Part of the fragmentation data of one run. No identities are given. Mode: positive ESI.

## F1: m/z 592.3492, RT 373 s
**strong** 104.1058, 207.9979, 507.2420, 533.2625, 534.2690
**medium** 146.9849, 163.0427, 163.0706, 212.0993, 286.9687, 334.2387, 387.2842, 533.3558, 533.4309

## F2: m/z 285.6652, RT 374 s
**strong** 105.1065, 112.0150, 112.9916, 121.0188, 127.0740, 131.0008, 158.0394, 162.9471, 184.0732, 185.0737, 200.1993, 243.1301, 259.1496, 265.1428

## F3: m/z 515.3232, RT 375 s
**strong** 104.1063, 459.2469
**medium** 454.2805, 460.2505, 513.3065
**weak** 195.1044, 359.1659, 451.1344, 502.2893

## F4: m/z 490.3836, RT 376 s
**strong** 104.1082, 132.1015, 195.0075, 198.9064, 270.9265, 305.1604, 335.2150, 336.9370, 338.3303, 389.2976, 394.0950, 420.7973, 431.3174, 488.2991

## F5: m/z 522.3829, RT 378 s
**strong** 184.0728, 236.1488, 522.3777
**medium** 144.1076, 185.0779, 210.0892, 235.0399, 270.1137, 270.8927, 339.2924, 453.2282, 460.2588, 462.1821, 504.3636

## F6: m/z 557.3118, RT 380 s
**strong** 109.0992, 239.2345, 257.2517, 313.2742, 314.2765
**medium** 95.0848, 97.1032, 103.0799, 115.0449, 136.9921, 191.0022, 258.2444, 331.2840, 445.3104

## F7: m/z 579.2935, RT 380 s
**strong** 230.9942, 341.0510, 353.2639
**medium** 115.0362, 249.0061, 317.2426, 326.0123, 354.2648, 355.2694, 379.1265, 445.2747, 519.1713, 561.2512, 577.2668

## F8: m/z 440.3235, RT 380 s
**strong** 266.2838, 267.2871, 284.2939
**medium** 155.0090, 285.2968, 364.2592
**weak** 420.2843

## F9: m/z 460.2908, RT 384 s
**strong** 176.9918, 337.2710, 417.2386, 418.2426
**medium** 120.9652, 145.9993, 177.0405, 177.9935, 192.9559, 195.0070, 266.2846, 399.2286, 400.2337, 419.2478

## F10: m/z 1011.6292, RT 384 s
**strong** 389.3026, 438.2957, 439.3047, 482.3586, 572.3709, 573.3889, 574.3167
**medium** 104.1069, 390.3092, 418.2285, 503.6996, 805.8779, 990.9891, 994.0488

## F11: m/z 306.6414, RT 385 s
**strong** 104.1075, 110.9765, 112.9890, 136.9290, 154.9386, 157.0253, 158.0394, 184.0729, 192.9572, 210.9709, 228.9782, 231.1051, 236.9933, 240.1023

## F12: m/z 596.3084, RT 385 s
**strong** 120.9667, 146.9792, 207.9991, 389.3041, 535.2780
**medium** 209.0026, 211.9769, 390.3074, 390.6792, 433.1772, 509.2624, 510.2739, 536.2748, 594.3381

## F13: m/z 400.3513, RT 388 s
**strong** 109.0985, 111.0835, 111.1150, 119.0930, 123.1360, 129.0692, 144.1028, 145.0600, 161.0308, 239.2405, 283.2613, 293.2251, 341.2612, 355.1632

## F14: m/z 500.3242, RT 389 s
**strong** 106.0644, 124.0755, 124.9996, 158.9666, 186.0292, 204.0409, 222.0617, 416.2762
**medium** 151.1167, 181.0259, 191.0665, 204.0695, 217.0370, 297.1263

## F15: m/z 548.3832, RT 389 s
**strong** 124.9914, 184.0736, 185.0787, 298.1529, 387.0179, 459.3106, 488.3190
**medium** 97.0601, 165.0917, 231.1324, 305.2148, 311.2523, 362.1772, 443.2981

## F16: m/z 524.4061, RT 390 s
**strong** 236.1489, 237.1525
**medium** 162.1109, 506.3782, 507.3814
**weak** 163.1185, 164.0832, 221.1462, 405.2570, 435.2883

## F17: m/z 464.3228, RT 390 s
**strong** 125.0136, 253.0057, 264.8797, 292.2985, 293.2928, 310.2419, 310.3071, 401.3364
**medium** 107.9636, 272.9173, 309.9195, 320.8684, 373.2324, 445.2936

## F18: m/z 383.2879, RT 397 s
**strong** 111.0420, 125.0607, 135.1160, 136.0854, 137.0594, 161.0976, 163.1138, 179.0730, 179.1421, 181.1214, 195.1376, 231.1812, 277.1795, 293.2083

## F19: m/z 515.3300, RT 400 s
**strong** 123.0767, 195.1432, 212.0673, 249.1371, 259.1430, 287.1371, 293.0451, 335.0466, 340.8968, 354.2531, 360.8725, 377.2000, 379.3172, 388.2255

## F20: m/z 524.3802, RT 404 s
**strong** 123.0766, 184.0735
**medium** 104.1009, 133.9809, 183.0674, 201.1746, 204.0470, 227.1202, 263.0984, 267.1132, 299.1301, 419.3074, 463.0943, 465.3583

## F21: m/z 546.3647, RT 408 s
**strong** 104.1068, 487.2779, 488.2813
**medium** 105.1098, 146.9824, 184.0711, 207.9980, 341.3008
**weak** 270.3135, 461.2641

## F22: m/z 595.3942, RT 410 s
**strong** 137.0556, 158.9596, 231.1291, 240.9229, 268.1296, 289.0359, 308.9860, 319.1822, 322.6510, 325.1331, 373.2416, 377.2780, 510.7822, 591.8868

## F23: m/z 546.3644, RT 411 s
**strong** 104.1065, 146.9789, 184.0738, 341.3032, 461.2556, 487.2768, 488.2816, 546.3579
**medium** 194.9990, 301.1442, 320.2318, 425.0165, 490.3281, 544.3235

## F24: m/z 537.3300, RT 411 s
**strong** 275.1321, 365.3072, 396.1953
**medium** 93.0680, 99.0766, 105.0679, 117.9581, 153.1251, 155.1437, 366.3071, 367.3276, 407.1892, 414.8334, 423.2828

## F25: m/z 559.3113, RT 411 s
**strong** 119.0869, 195.0020, 365.3083
**medium** 125.0964, 158.9872, 220.1035, 233.1132, 235.1290, 261.0435, 265.1463, 269.0421, 335.9621, 366.3051, 557.2903

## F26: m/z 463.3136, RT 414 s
**strong** 294.3159, 312.3270
**medium** 98.0964, 111.1174, 123.1143, 125.9794, 155.0125, 166.1576, 208.1184, 219.1448, 292.1942, 325.3014, 392.2903, 405.2381

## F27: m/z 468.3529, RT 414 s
**strong** 294.3138, 295.3175, 312.3257
**medium** 98.9831, 142.0393, 155.0138, 294.3675, 296.3281, 313.3312, 392.2946
**weak** 207.1319, 374.2684, 466.3276

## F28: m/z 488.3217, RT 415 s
**strong** 176.9918, 445.2694, 446.2723
**medium** 120.9654, 145.9977, 195.0001, 294.3105, 295.3224, 365.3022, 427.2566, 428.2573, 447.2801, 462.2274, 479.2459

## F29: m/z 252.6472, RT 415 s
**strong** 118.9193, 136.9301, 154.9413, 176.9637, 180.9575
**medium** 93.0690, 115.9576, 120.9334, 128.0337, 151.1072, 162.9460, 170.9113, 172.9598, 187.0009

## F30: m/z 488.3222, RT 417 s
**strong** 176.9930, 445.2684, 446.2721
**medium** 120.9654, 145.9960, 192.9584, 195.0023, 295.3180, 365.3025, 427.2615
**weak** 294.3163, 308.9494

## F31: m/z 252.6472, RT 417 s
**strong** 118.9195, 136.9299, 153.0608, 154.9399, 172.9468, 174.9441, 192.9604, 193.9634, 228.9565, 228.9776
**medium** 116.0570, 127.0022, 168.9552, 179.9759

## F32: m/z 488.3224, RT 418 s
**strong** 176.9936, 445.2683, 446.2697
**medium** 145.9967, 177.9940, 192.9559, 195.0032, 365.3010, 366.3130, 427.2582, 447.1826, 447.2711, 461.2276
**weak** 316.1311

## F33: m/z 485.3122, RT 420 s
**strong** 445.2662
**medium** 110.1061, 145.9951, 176.9910, 211.0942, 213.0911, 237.1160, 261.1454, 296.0604, 363.2347, 383.2062, 447.7285, 447.7874, 479.2406

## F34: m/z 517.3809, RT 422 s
**strong** 150.1349, 158.9290, 176.9872, 184.0757, 209.0521, 246.9239, 249.1586, 249.1838, 263.1175, 355.1146, 371.2820, 403.9923, 472.2825, 509.2030

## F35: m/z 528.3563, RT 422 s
**strong** 106.0645, 124.0757, 124.9998, 181.0282, 204.0392, 260.0673, 473.2999
**medium** 242.0387, 242.9313, 261.1566, 300.9088, 394.2306, 411.2370, 525.8495

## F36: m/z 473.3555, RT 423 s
**strong** 237.1102, 260.9079, 261.9731, 302.8902, 337.1590, 371.2594, 387.1673, 393.2607, 394.2401, 420.9309, 425.3563, 427.3246, 433.2568, 435.3513

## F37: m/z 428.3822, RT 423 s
**strong** 120.0769, 123.0788, 133.1024, 139.0287, 149.0421, 159.1149, 206.1190, 253.9218, 280.2886, 339.2378, 355.2275, 369.2949, 373.2100, 407.2834

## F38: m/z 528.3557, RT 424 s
**strong** 106.0639, 124.0735, 125.0023, 181.0233, 204.0445, 260.0699, 472.2871
**medium** 125.0825, 132.9967, 177.1303, 185.0762, 274.0827, 375.9985, 397.1813

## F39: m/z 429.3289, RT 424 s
**strong** 121.0580, 125.0027, 156.9956, 191.0502, 191.1135, 197.0549, 200.1146, 219.1150, 225.0703, 241.9798, 261.1264, 339.1533, 374.2524, 389.2468

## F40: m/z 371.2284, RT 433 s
**strong** 245.1142, 246.1179
**medium** 120.0900, 121.0691, 132.0827, 144.0887, 146.1072, 147.1193, 149.0908, 168.0716, 187.1179, 213.1274, 218.1382, 235.8831

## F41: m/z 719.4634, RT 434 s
**strong** 245.1155, 246.1170, 371.1851, 371.2161, 372.1880
**medium** 121.0209, 171.0753, 213.1245, 307.9473, 369.2492, 372.2290, 373.1179, 373.1884, 374.2537

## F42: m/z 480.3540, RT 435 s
**strong** 155.0056, 169.1208, 205.1545, 308.3301, 309.3353, 326.3399, 389.3401
**medium** 195.1044, 199.0998, 207.0660, 237.0001, 239.0634, 311.1477, 461.3404

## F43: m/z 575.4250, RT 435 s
**strong** 99.0805, 119.0846, 123.0436, 132.0850, 166.1242, 189.0230, 191.1908, 250.1779, 261.1846, 301.2863, 319.1390, 405.2901, 421.1885, 542.0328

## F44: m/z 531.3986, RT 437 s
**strong** 129.9936, 158.9594, 212.9696, 230.1507, 235.1379, 290.2141, 303.2369, 309.1954, 367.1947, 368.1984, 371.2520, 393.3321, 492.3921, 529.3614

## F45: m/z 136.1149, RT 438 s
**strong** 93.0554, 103.0617, 106.0613, 120.0796, 121.0874
**medium** 105.0573, 107.0680, 120.1007, 120.1596, 122.0541, 122.0947, 123.0941, 134.0947

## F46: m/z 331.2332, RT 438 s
**strong** 105.0698, 107.0483, 117.0695, 119.0886, 128.0623, 129.0676, 131.0860, 133.0982, 143.0841, 144.0847, 145.1007, 147.0791, 161.0938, 163.1113

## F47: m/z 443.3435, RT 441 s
**strong** 443.3386
**medium** 119.0822, 171.0099, 183.1049, 184.0757, 210.9700, 211.0567, 251.9687, 301.1433, 309.1004, 324.9742, 328.7521, 365.1681, 385.2037

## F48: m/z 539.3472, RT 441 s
**strong** 367.3194, 368.3229
**medium** 95.0821, 109.0980, 121.1012, 123.1206, 139.1137, 158.9641, 163.1491, 242.9218, 293.2813, 354.8737, 387.1787, 465.2377

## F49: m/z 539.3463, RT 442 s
**strong** 367.3192, 368.3215
**medium** 95.0862, 97.0995, 109.1034, 120.9619, 122.1006, 139.1127, 149.1337, 312.9125, 324.8995, 369.3323, 392.8626, 475.3028

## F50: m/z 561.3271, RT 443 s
**strong** 195.0019, 275.2699, 367.3168, 368.3192, 407.3392
**medium** 109.0977, 150.0959, 249.1901, 312.2011, 332.9003, 419.3111, 434.2967, 487.2775, 487.3741

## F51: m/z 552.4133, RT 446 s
**strong** 104.1059, 105.1128, 184.0743, 195.1046, 329.2079
**medium** 125.0586, 126.0040, 181.0029, 185.0791, 186.0743, 215.1858, 291.1713, 349.6911, 357.2377

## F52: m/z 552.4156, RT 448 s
**strong** 104.1072, 184.0730
**medium** 124.9963, 137.0951, 152.1195, 173.1276, 209.1649, 249.1060, 258.1192, 295.1479, 341.1913, 361.2285, 367.3249, 489.3812

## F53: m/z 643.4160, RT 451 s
**strong** 341.1778, 342.1832
**medium** 343.1769, 359.1913
**weak** 213.0419, 627.0995

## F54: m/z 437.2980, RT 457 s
**strong** 349.1972, 403.2785, 404.2872
**medium** 167.0642, 169.0016, 169.1569, 206.9168, 266.2648, 302.1562, 377.2305, 388.2840, 392.2666, 405.2869, 431.2457

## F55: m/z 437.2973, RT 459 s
**strong** 349.1963, 403.2777, 404.2885
**medium** 180.9944, 203.1779, 206.0560, 212.9258, 219.0972, 223.0862, 275.1512, 334.2053, 361.2654, 363.1706, 369.1608

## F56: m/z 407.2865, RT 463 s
**strong** 281.1705, 295.1493
**medium** 104.1109, 149.0242, 157.1026, 169.0494, 173.1322, 282.1663, 296.1567, 341.1753, 347.2194, 349.1950, 384.7504, 405.2690

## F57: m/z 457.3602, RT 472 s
**strong** 135.1194, 138.0570, 139.0713, 174.0192, 183.0625, 207.1781, 210.1996, 219.1805, 226.0424, 306.0998, 325.0973, 343.1831, 361.2107, 385.1738

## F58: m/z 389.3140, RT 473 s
**strong** 149.0222, 343.1981, 361.2029
**medium** 111.0462, 147.0472, 165.0183, 183.9386, 213.0775, 245.0862, 343.0615, 344.1165, 344.1983, 345.2212, 353.0749

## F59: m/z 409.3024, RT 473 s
**strong** 105.0720, 133.0985, 206.1932, 221.1317, 229.0798, 281.1710, 282.1772, 297.1631, 298.1738, 327.2164, 328.2242, 361.1936, 393.1816, 407.2768

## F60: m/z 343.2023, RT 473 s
**strong** 91.0657, 115.9819, 129.0716, 133.1046, 142.0533, 153.0164, 159.0797, 171.0356, 180.0532, 182.0616, 206.0503, 245.0886, 281.1321, 299.1334

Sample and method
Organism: Acropora yongei
Acquired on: maXis
Study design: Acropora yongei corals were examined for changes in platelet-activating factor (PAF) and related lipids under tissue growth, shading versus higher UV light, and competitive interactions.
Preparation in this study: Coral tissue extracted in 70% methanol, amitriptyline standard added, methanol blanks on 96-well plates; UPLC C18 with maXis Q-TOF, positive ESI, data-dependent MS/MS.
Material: coral tissue extract
Extract: 70% methanol
Method: C18 UPLC, positive ESI, maXis Q-TOF
Title: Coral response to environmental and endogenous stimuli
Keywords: coral, bleaching, growth, ontogeny
